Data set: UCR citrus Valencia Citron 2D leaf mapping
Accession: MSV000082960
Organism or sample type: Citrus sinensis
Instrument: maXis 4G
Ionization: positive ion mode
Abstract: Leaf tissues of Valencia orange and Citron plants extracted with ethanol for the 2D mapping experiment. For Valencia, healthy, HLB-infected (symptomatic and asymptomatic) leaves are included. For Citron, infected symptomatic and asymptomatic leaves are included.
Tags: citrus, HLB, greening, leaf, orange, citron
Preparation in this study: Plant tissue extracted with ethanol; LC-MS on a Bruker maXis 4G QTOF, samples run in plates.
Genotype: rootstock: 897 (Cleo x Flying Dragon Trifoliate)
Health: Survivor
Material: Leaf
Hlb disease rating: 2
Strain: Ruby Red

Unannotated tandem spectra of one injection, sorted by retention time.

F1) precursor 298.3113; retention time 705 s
mz: 100.0764, int: 8; mz: 182.9958, int: 9; mz: 184.8854, int: 7; mz: 207.1848, int: 9; mz: 228.8968, int: 9; mz: 233.9031, int: 16; mz: 250.9734, int: 6; mz: 251.9138, int: 7
mz: 253.9061, int: 7; mz: 255.8945, int: 12; mz: 256.2744, int: 8; mz: 256.9159, int: 23; mz: 258.2915, int: 8; mz: 266.2188, int: 10; mz: 296.1590, int: 6; mz: 296.2991, int: 23
mz: 296.7587, int: 8; mz: 298.3130, int: 100

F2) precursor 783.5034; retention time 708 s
mz: 80.9463, int: 4; mz: 137.1090, int: 4; mz: 175.1424, int: 4; mz: 177.9443, int: 5; mz: 184.0763, int: 25; mz: 246.2024, int: 5; mz: 289.1796, int: 4; mz: 322.2439, int: 6
mz: 333.8107, int: 4; mz: 340.2378, int: 4; mz: 519.3071, int: 11; mz: 531.2473, int: 4; mz: 591.4969, int: 4; mz: 600.4881, int: 4; mz: 658.5450, int: 4; mz: 733.8578, int: 4
mz: 747.6478, int: 4; mz: 783.4995, int: 100

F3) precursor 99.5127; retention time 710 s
mz: 88.0044, int: 22; mz: 97.0116, int: 100; mz: 98.0109, int: 32

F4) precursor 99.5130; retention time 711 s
mz: 88.0042, int: 100; mz: 96.9951, int: 15; mz: 97.0086, int: 70; mz: 98.0027, int: 21

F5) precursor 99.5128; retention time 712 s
mz: 88.0071, int: 38; mz: 97.0123, int: 100; mz: 98.0078, int: 59

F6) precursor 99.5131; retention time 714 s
mz: 82.9407, int: 4; mz: 88.0045, int: 8; mz: 88.9815, int: 8; mz: 97.0129, int: 100

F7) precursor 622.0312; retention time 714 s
mz: 121.0079, int: 6; mz: 186.8913, int: 6; mz: 224.9543, int: 6; mz: 247.9353, int: 7; mz: 269.9422, int: 5; mz: 291.9307, int: 5; mz: 318.9573, int: 5; mz: 335.1622, int: 5
mz: 353.9533, int: 5; mz: 371.9687, int: 5; mz: 459.1912, int: 5; mz: 477.9933, int: 7; mz: 486.9496, int: 7; mz: 539.9972, int: 8; mz: 563.9105, int: 6; mz: 573.2740, int: 7
mz: 618.4320, int: 7; mz: 622.0298, int: 100

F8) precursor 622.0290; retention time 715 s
mz: 87.0489, int: 8; mz: 90.9802, int: 10; mz: 157.1050, int: 7; mz: 235.8995, int: 6; mz: 284.8116, int: 11; mz: 329.9331, int: 7; mz: 338.7408, int: 8; mz: 369.7914, int: 8
mz: 393.9875, int: 8; mz: 475.9944, int: 8; mz: 477.9941, int: 8; mz: 485.2621, int: 9; mz: 509.3307, int: 7; mz: 512.6635, int: 8; mz: 550.9966, int: 8; mz: 558.0209, int: 15
mz: 564.2529, int: 8; mz: 622.0301, int: 100

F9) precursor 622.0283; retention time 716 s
mz: 182.9607, int: 8; mz: 184.8889, int: 14; mz: 185.8872, int: 8; mz: 208.9241, int: 6; mz: 215.1641, int: 10; mz: 245.9810, int: 7; mz: 275.2043, int: 8; mz: 289.9411, int: 7
mz: 329.9674, int: 6; mz: 332.7665, int: 7; mz: 373.9691, int: 6; mz: 425.7411, int: 7; mz: 475.9840, int: 8; mz: 477.9967, int: 9; mz: 539.8878, int: 10; mz: 540.7766, int: 6
mz: 562.3112, int: 6; mz: 622.0270, int: 100

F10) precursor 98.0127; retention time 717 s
mz: 78.9997, int: 40; mz: 88.0036, int: 100

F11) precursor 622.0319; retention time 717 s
mz: 149.0542, int: 5; mz: 180.9262, int: 5; mz: 190.8945, int: 8; mz: 191.9587, int: 6; mz: 216.9191, int: 5; mz: 245.9377, int: 6; mz: 246.0753, int: 5; mz: 246.9193, int: 6
mz: 338.1386, int: 5; mz: 354.9381, int: 7; mz: 377.2916, int: 5; mz: 395.9769, int: 7; mz: 405.7901, int: 6; mz: 453.6764, int: 6; mz: 457.9935, int: 9; mz: 542.3205, int: 6
mz: 579.7173, int: 5; mz: 622.0323, int: 100

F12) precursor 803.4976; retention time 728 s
mz: 79.0528, int: 5; mz: 118.0705, int: 4; mz: 140.9946, int: 5; mz: 163.1454, int: 4; mz: 167.0199, int: 5; mz: 184.0752, int: 7; mz: 200.9532, int: 5; mz: 231.0506, int: 7
mz: 268.0649, int: 5; mz: 337.2759, int: 7; mz: 505.4856, int: 5; mz: 521.2919, int: 13; mz: 737.7759, int: 5; mz: 799.3342, int: 5; mz: 799.5258, int: 100; mz: 800.5231, int: 35
mz: 801.5212, int: 14; mz: 803.4960, int: 11

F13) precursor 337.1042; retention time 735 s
mz: 90.9752, int: 5; mz: 111.0858, int: 5; mz: 156.1383, int: 3; mz: 165.1669, int: 6; mz: 185.0182, int: 4; mz: 191.9042, int: 5; mz: 198.1529, int: 5; mz: 204.0013, int: 6
mz: 204.1089, int: 6; mz: 232.8459, int: 3; mz: 293.8477, int: 3; mz: 293.9128, int: 2; mz: 296.0549, int: 3; mz: 321.2633, int: 3; mz: 321.3019, int: 4; mz: 335.1492, int: 3
mz: 335.2598, int: 8; mz: 337.1018, int: 100

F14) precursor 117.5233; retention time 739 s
mz: 76.9368, int: 59; mz: 99.0089, int: 94; mz: 104.0189, int: 100; mz: 112.9561, int: 71

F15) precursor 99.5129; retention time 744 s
mz: 88.0043, int: 43; mz: 89.0016, int: 11; mz: 92.9479, int: 14; mz: 97.0098, int: 100; mz: 97.9981, int: 4

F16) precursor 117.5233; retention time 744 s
mz: 104.0181, int: 61; mz: 106.5256, int: 100

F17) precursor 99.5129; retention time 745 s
mz: 79.4988, int: 16; mz: 83.9985, int: 18; mz: 88.0033, int: 44; mz: 97.0105, int: 100; mz: 97.5151, int: 14; mz: 99.5151, int: 60

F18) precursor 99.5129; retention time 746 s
mz: 79.0028, int: 24; mz: 83.0874, int: 13; mz: 84.0898, int: 23; mz: 88.0018, int: 18; mz: 92.9468, int: 49; mz: 92.9719, int: 18; mz: 97.0096, int: 100; mz: 97.0757, int: 24
mz: 98.0051, int: 54

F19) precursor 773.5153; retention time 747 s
mz: 186.1033, int: 5; mz: 187.1076, int: 4; mz: 195.0043, int: 7; mz: 219.2161, int: 5; mz: 224.9174, int: 4; mz: 233.1788, int: 5; mz: 336.2754, int: 4; mz: 337.0980, int: 6
mz: 349.2590, int: 4; mz: 388.0433, int: 4; mz: 391.2374, int: 5; mz: 495.2834, int: 8; mz: 519.2933, int: 14; mz: 681.5798, int: 4; mz: 769.7224, int: 6; mz: 770.7004, int: 5
mz: 771.5209, int: 4; mz: 773.5199, int: 100

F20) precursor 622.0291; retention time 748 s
mz: 84.0583, int: 8; mz: 130.1590, int: 10; mz: 169.0584, int: 7; mz: 216.9240, int: 8; mz: 240.2229, int: 7; mz: 284.8173, int: 9; mz: 290.8313, int: 7; mz: 311.1830, int: 7
mz: 313.2673, int: 9; mz: 326.8630, int: 9; mz: 337.0778, int: 10; mz: 365.0919, int: 7; mz: 393.3051, int: 8; mz: 460.3725, int: 8; mz: 495.4048, int: 12; mz: 606.4731, int: 13
mz: 620.4040, int: 11; mz: 622.0276, int: 100

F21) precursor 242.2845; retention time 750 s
mz: 115.9630, int: 60; mz: 117.9743, int: 36; mz: 133.9741, int: 85; mz: 137.9576, int: 45; mz: 141.9968, int: 28; mz: 185.0713, int: 53; mz: 194.8894, int: 36; mz: 197.9892, int: 49
mz: 199.1002, int: 53; mz: 201.9786, int: 45; mz: 220.8704, int: 47; mz: 223.1069, int: 68; mz: 227.0780, int: 38; mz: 228.8968, int: 62; mz: 233.8988, int: 92; mz: 238.8783, int: 100

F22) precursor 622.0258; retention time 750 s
mz: 75.0457, int: 9; mz: 83.0836, int: 8; mz: 218.1192, int: 8; mz: 235.1863, int: 8; mz: 247.9930, int: 8; mz: 248.0390, int: 10; mz: 280.8240, int: 8; mz: 307.9703, int: 10
mz: 329.9561, int: 8; mz: 335.2539, int: 15; mz: 336.9390, int: 13; mz: 352.8034, int: 11; mz: 451.0845, int: 8; mz: 510.2082, int: 8; mz: 534.6929, int: 8; mz: 540.0106, int: 9
mz: 605.4847, int: 9; mz: 622.0252, int: 100

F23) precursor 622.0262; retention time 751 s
mz: 90.9746, int: 6; mz: 136.0784, int: 5; mz: 164.1281, int: 7; mz: 224.9200, int: 5; mz: 306.9023, int: 6; mz: 366.7468, int: 6; mz: 393.9619, int: 6; mz: 415.9669, int: 7
mz: 416.9523, int: 6; mz: 418.1649, int: 6; mz: 440.9527, int: 6; mz: 465.8850, int: 7; mz: 543.4284, int: 6; mz: 599.6007, int: 6; mz: 601.9655, int: 6; mz: 619.3702, int: 6
mz: 619.5260, int: 8; mz: 622.0291, int: 100

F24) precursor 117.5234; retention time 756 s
mz: 116.8705, int: 5; mz: 116.9733, int: 100; mz: 117.9600, int: 42; mz: 117.9794, int: 9

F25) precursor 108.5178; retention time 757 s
mz: 88.0063, int: 35; mz: 90.5058, int: 57; mz: 99.5122, int: 100; mz: 108.5174, int: 57

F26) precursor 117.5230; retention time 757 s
mz: 76.9336, int: 100; mz: 94.9259, int: 36; mz: 98.0101, int: 75; mz: 107.0113, int: 42; mz: 112.9557, int: 31; mz: 115.9656, int: 36

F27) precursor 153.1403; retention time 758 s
mz: 109.0785, int: 13; mz: 111.0606, int: 13; mz: 112.0164, int: 11; mz: 113.0487, int: 5; mz: 125.1069, int: 6; mz: 126.0640, int: 9; mz: 153.1384, int: 100

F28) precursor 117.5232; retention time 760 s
mz: 76.9334, int: 100; mz: 94.9417, int: 39; mz: 98.0148, int: 59; mz: 115.9634, int: 54

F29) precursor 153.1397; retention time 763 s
mz: 111.0933, int: 5; mz: 112.0836, int: 6; mz: 125.0835, int: 10; mz: 135.0919, int: 6; mz: 135.9267, int: 7; mz: 142.9631, int: 6; mz: 153.1383, int: 100

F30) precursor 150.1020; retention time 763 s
mz: 90.9105, int: 9; mz: 105.0350, int: 12; mz: 107.9657, int: 15; mz: 110.0627, int: 5; mz: 124.0910, int: 9; mz: 134.0405, int: 12; mz: 134.0937, int: 9; mz: 150.1024, int: 100

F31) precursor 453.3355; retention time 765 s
mz: 90.9751, int: 12; mz: 184.8928, int: 12; mz: 187.0415, int: 51; mz: 196.1034, int: 10; mz: 216.9184, int: 9; mz: 282.8213, int: 13; mz: 284.2856, int: 8; mz: 284.8160, int: 23
mz: 296.1177, int: 12; mz: 313.9406, int: 8; mz: 335.1195, int: 10; mz: 378.7530, int: 8; mz: 379.7675, int: 8; mz: 380.8480, int: 12; mz: 387.0690, int: 15; mz: 405.8173, int: 12
mz: 415.8293, int: 14; mz: 453.3361, int: 100

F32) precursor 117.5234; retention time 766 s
mz: 76.9342, int: 100; mz: 93.9437, int: 58; mz: 94.9427, int: 84; mz: 102.9602, int: 55; mz: 104.9413, int: 65

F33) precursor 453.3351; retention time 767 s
mz: 80.9452, int: 8; mz: 90.9746, int: 7; mz: 188.0449, int: 11; mz: 251.9122, int: 13; mz: 263.8314, int: 8; mz: 282.9476, int: 9; mz: 284.8057, int: 8; mz: 286.8200, int: 9
mz: 306.9034, int: 9; mz: 311.1263, int: 11; mz: 340.7707, int: 7; mz: 354.8163, int: 14; mz: 362.1830, int: 9; mz: 382.8951, int: 8; mz: 389.8259, int: 7; mz: 446.1347, int: 7
mz: 451.1577, int: 7; mz: 453.3327, int: 100

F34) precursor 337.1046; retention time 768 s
mz: 82.9474, int: 3; mz: 97.0981, int: 4; mz: 184.8826, int: 4; mz: 190.9043, int: 6; mz: 206.0670, int: 4; mz: 222.9116, int: 4; mz: 231.2092, int: 4; mz: 252.8786, int: 5
mz: 269.8680, int: 3; mz: 317.1274, int: 3; mz: 335.2430, int: 4; mz: 337.1050, int: 100

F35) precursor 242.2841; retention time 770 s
mz: 111.0774, int: 6; mz: 115.9669, int: 8; mz: 118.9697, int: 9; mz: 133.9743, int: 9; mz: 135.1191, int: 10; mz: 148.0883, int: 9; mz: 162.1127, int: 6; mz: 184.8910, int: 9
mz: 185.1086, int: 6; mz: 189.0494, int: 10; mz: 199.1137, int: 6; mz: 199.1877, int: 8; mz: 199.2272, int: 17; mz: 200.1289, int: 9; mz: 204.0360, int: 7; mz: 210.8869, int: 7
mz: 228.8941, int: 6; mz: 242.2827, int: 100

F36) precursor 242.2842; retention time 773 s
mz: 90.9724, int: 10; mz: 97.1004, int: 11; mz: 107.9673, int: 6; mz: 114.9625, int: 12; mz: 132.0584, int: 11; mz: 132.9638, int: 8; mz: 151.9848, int: 7; mz: 162.9052, int: 9
mz: 178.9597, int: 8; mz: 189.0766, int: 7; mz: 198.0764, int: 9; mz: 198.9519, int: 9; mz: 203.9335, int: 8; mz: 210.8885, int: 10; mz: 216.1280, int: 10; mz: 227.0951, int: 6
mz: 230.0834, int: 8; mz: 242.2823, int: 100

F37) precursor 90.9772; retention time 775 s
mz: 78.9994, int: 11; mz: 79.9971, int: 27; mz: 84.9470, int: 12; mz: 88.0047, int: 100

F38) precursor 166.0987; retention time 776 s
mz: 80.9504, int: 9; mz: 83.0473, int: 5; mz: 83.0654, int: 8; mz: 108.0577, int: 6; mz: 115.9687, int: 8; mz: 120.9669, int: 7; mz: 122.9670, int: 6; mz: 124.0864, int: 48
mz: 125.0855, int: 30; mz: 126.0892, int: 5; mz: 135.9740, int: 6; mz: 166.0957, int: 100

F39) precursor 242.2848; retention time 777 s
mz: 85.1021, int: 19; mz: 133.9796, int: 7; mz: 151.9876, int: 7; mz: 184.8844, int: 5; mz: 186.9947, int: 6; mz: 192.8715, int: 5; mz: 199.2264, int: 4; mz: 201.0662, int: 5
mz: 210.8834, int: 4; mz: 228.8960, int: 3; mz: 230.8773, int: 5; mz: 233.8958, int: 16; mz: 239.1062, int: 7; mz: 240.1484, int: 5; mz: 242.2863, int: 100

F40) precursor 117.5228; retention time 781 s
mz: 85.0669, int: 100

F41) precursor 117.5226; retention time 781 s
mz: 115.5246, int: 100

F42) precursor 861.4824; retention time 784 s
mz: 175.1331, int: 9; mz: 190.9057, int: 8; mz: 335.2463, int: 8; mz: 336.2599, int: 9; mz: 345.1727, int: 7; mz: 358.8109, int: 7; mz: 375.2470, int: 31; mz: 524.1236, int: 8
mz: 540.4289, int: 7; mz: 595.4613, int: 9; mz: 601.2728, int: 10; mz: 614.4821, int: 13; mz: 635.4642, int: 76; mz: 636.4035, int: 12; mz: 636.4680, int: 33; mz: 637.4542, int: 9
mz: 801.5274, int: 12; mz: 861.4791, int: 100

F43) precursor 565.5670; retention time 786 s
mz: 255.9662, int: 4; mz: 256.2707, int: 3; mz: 281.2974, int: 9; mz: 282.2799, int: 99; mz: 283.2115, int: 6; mz: 283.2845, int: 17; mz: 299.2409, int: 3; mz: 299.3050, int: 25
mz: 300.3142, int: 5; mz: 309.0861, int: 3; mz: 309.3220, int: 15; mz: 310.3098, int: 100; mz: 311.3148, int: 19; mz: 327.3357, int: 31; mz: 328.3388, int: 11; mz: 540.0056, int: 4
mz: 563.3007, int: 5; mz: 565.5631, int: 93

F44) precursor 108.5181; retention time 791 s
mz: 98.9486, int: 100

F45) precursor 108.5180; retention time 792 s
mz: 78.9983, int: 89; mz: 99.5055, int: 100; mz: 108.5201, int: 91

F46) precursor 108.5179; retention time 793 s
mz: 97.0092, int: 100; mz: 98.0124, int: 73

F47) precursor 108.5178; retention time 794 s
mz: 80.9398, int: 77; mz: 88.0046, int: 100; mz: 93.0423, int: 77; mz: 106.0125, int: 68

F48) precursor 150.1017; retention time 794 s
mz: 80.9466, int: 36; mz: 82.9372, int: 5; mz: 83.0603, int: 9; mz: 123.0542, int: 6; mz: 123.0750, int: 5; mz: 124.0883, int: 6; mz: 132.0580, int: 17; mz: 132.1032, int: 6
mz: 133.9294, int: 5; mz: 135.0706, int: 17; mz: 137.1000, int: 5; mz: 150.1018, int: 100

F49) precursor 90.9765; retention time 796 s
mz: 78.9990, int: 23; mz: 88.0060, int: 100; mz: 88.0642, int: 24; mz: 89.0017, int: 22; mz: 90.9777, int: 34

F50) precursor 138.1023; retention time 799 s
mz: 116.9714, int: 7; mz: 138.1026, int: 100

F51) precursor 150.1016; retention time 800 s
mz: 80.9441, int: 13; mz: 85.1179, int: 16; mz: 88.0752, int: 11; mz: 109.0760, int: 8; mz: 122.0506, int: 11; mz: 133.0800, int: 15; mz: 133.9286, int: 7; mz: 136.0970, int: 7
mz: 137.9666, int: 10; mz: 150.1041, int: 100

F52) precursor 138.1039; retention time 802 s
mz: 80.9488, int: 5; mz: 81.0317, int: 10; mz: 109.0765, int: 9; mz: 110.0708, int: 15; mz: 116.9730, int: 8; mz: 120.0788, int: 8; mz: 122.0686, int: 9; mz: 122.0887, int: 4
mz: 138.1019, int: 100

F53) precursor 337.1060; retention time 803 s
mz: 80.9521, int: 4; mz: 96.0905, int: 4; mz: 119.9703, int: 4; mz: 125.0486, int: 5; mz: 139.0488, int: 3; mz: 144.0538, int: 3; mz: 167.1549, int: 3; mz: 168.8764, int: 3
mz: 171.9802, int: 3; mz: 179.0677, int: 3; mz: 190.9007, int: 4; mz: 223.9574, int: 4; mz: 234.1007, int: 3; mz: 283.1026, int: 3; mz: 333.1963, int: 3; mz: 335.1820, int: 3
mz: 335.2413, int: 5; mz: 337.1071, int: 100

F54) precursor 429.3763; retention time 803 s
mz: 90.9772, int: 11; mz: 152.0840, int: 8; mz: 163.1112, int: 11; mz: 165.0913, int: 59; mz: 166.0934, int: 6; mz: 173.0909, int: 6; mz: 175.1096, int: 8; mz: 177.0909, int: 6
mz: 190.1008, int: 6; mz: 191.1048, int: 13; mz: 203.1095, int: 5; mz: 205.1241, int: 11; mz: 219.1363, int: 8; mz: 226.9512, int: 8; mz: 261.1838, int: 4; mz: 362.9362, int: 5
mz: 427.3047, int: 6; mz: 429.3737, int: 100

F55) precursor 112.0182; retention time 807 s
mz: 75.9494, int: 5; mz: 79.9962, int: 5; mz: 88.0040, int: 22; mz: 89.0020, int: 30; mz: 97.0100, int: 100; mz: 98.0082, int: 34; mz: 98.0736, int: 5; mz: 98.9811, int: 9
mz: 100.0122, int: 9; mz: 100.1293, int: 4; mz: 101.9517, int: 5; mz: 102.0103, int: 6; mz: 102.9558, int: 7; mz: 106.0149, int: 56; mz: 107.0108, int: 9; mz: 109.0173, int: 22
mz: 110.0191, int: 13

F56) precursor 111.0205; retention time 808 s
mz: 78.9978, int: 4; mz: 83.0628, int: 5; mz: 84.0662, int: 7; mz: 88.0055, int: 53; mz: 89.0025, int: 7; mz: 89.9970, int: 7; mz: 97.0099, int: 100; mz: 98.0082, int: 20
mz: 99.0135, int: 6; mz: 99.9495, int: 5; mz: 100.0144, int: 4; mz: 101.0087, int: 7; mz: 106.0148, int: 45; mz: 109.0203, int: 12; mz: 111.0199, int: 6

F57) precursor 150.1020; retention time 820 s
mz: 80.9486, int: 14; mz: 82.9427, int: 12; mz: 109.0769, int: 16; mz: 110.0701, int: 8; mz: 132.0813, int: 6; mz: 150.1034, int: 100

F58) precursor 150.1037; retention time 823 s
mz: 80.9474, int: 12; mz: 81.0428, int: 8; mz: 82.9437, int: 20; mz: 85.0725, int: 6; mz: 108.0566, int: 13; mz: 109.0385, int: 6; mz: 110.0563, int: 7; mz: 124.0869, int: 6
mz: 133.9331, int: 6; mz: 134.0777, int: 8; mz: 150.1018, int: 100

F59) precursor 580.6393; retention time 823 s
mz: 162.9092, int: 4; mz: 240.2678, int: 5; mz: 254.2872, int: 41; mz: 255.2846, int: 10; mz: 271.0591, int: 4; mz: 282.3167, int: 51; mz: 283.3203, int: 16; mz: 297.3564, int: 4
mz: 476.1119, int: 4; mz: 492.5553, int: 21; mz: 493.5585, int: 12; mz: 494.5587, int: 4; mz: 510.5590, int: 5; mz: 531.1249, int: 4; mz: 558.0015, int: 4; mz: 577.3930, int: 4
mz: 578.3396, int: 4; mz: 580.6363, int: 100

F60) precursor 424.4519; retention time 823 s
mz: 81.0427, int: 3; mz: 90.9758, int: 14; mz: 187.9980, int: 3; mz: 190.9070, int: 4; mz: 200.2014, int: 4; mz: 201.2047, int: 2; mz: 209.9828, int: 2; mz: 218.9236, int: 4
mz: 243.2536, int: 2; mz: 284.8259, int: 3; mz: 286.0925, int: 5; mz: 286.9745, int: 2; mz: 298.8876, int: 2; mz: 310.8468, int: 2; mz: 337.1376, int: 2; mz: 355.2737, int: 2
mz: 381.2816, int: 2; mz: 424.4511, int: 100
